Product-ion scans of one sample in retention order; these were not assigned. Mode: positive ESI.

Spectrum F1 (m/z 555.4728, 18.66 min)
379.0924:25 467.2609:40 491.2828:36 493.2759:42 509.7068:31 511.2002:100 527.5353:27 534.3892:29 537.4645:32 550.7603:29

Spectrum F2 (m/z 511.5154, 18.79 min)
453.2646:35 467.2721:100 480.6512:34 487.7421:53 489.3935:54 490.9589:56 491.4204:36 492.6623:33 493.3539:54 495.4926:39

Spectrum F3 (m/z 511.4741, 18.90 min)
466.8086:30 467.2676:100 484.5447:27 490.5165:27 491.4425:27 492.1790:85 493.0077:65 505.4594:47 506.5905:47 507.2436:38

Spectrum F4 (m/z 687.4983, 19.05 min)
244.9591:68 345.2404:79 362.7467:100 538.1792:81 578.6501:74 610.9690:77 625.2717:63 639.8032:80 669.1469:95 683.5872:72

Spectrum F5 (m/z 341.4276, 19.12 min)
111.0186:23 137.0782:26 149.0132:24 191.0489:30 215.1970:31 231.1613:46 271.1943:23 285.2365:100 303.3402:32 318.1187:28

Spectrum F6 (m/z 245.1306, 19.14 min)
120.0840:100 173.0076:45 186.1905:62 200.0940:21 201.0557:51 209.1167:30 215.0698:91 217.0992:84 225.0691:28 227.1482:48

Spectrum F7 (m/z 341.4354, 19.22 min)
109.1020:71 123.1409:76 137.1173:32 225.0218:39 231.2850:50 245.1908:52 259.1833:33 285.1855:100 295.8776:32 328.8972:73

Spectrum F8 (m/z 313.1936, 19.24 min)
109.1478:63 123.1592:100 133.0861:75 139.1417:48 213.9916:47 237.1607:98 267.1060:67 283.8297:56 289.1065:99 295.1577:49

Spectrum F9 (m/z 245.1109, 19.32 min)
120.0525:100 148.9906:18 187.1459:18 201.1169:29 209.0257:31 215.0643:24 215.2148:18 217.1100:54 227.1358:30 229.0219:17

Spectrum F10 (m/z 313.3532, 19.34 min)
109.0502:65 123.0900:57 135.0844:34 151.0825:50 237.1467:38 255.2113:36 257.1445:100 267.2723:68 276.3248:48 285.1672:39

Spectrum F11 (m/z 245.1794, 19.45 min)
120.1094:100 149.0216:9 186.1464:15 187.1469:8 201.1022:52 209.0669:31 215.1712:11 217.0697:31 224.9908:12 227.0557:12

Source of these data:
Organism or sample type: Fungi
Acquired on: amaZon X
Preparation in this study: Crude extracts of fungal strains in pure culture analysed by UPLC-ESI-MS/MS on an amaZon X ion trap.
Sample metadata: material: crude extract of pure fungal culture; method: UPLC-ESI-MS/MS, amaZon X; setting: root endosphere isolate
Title: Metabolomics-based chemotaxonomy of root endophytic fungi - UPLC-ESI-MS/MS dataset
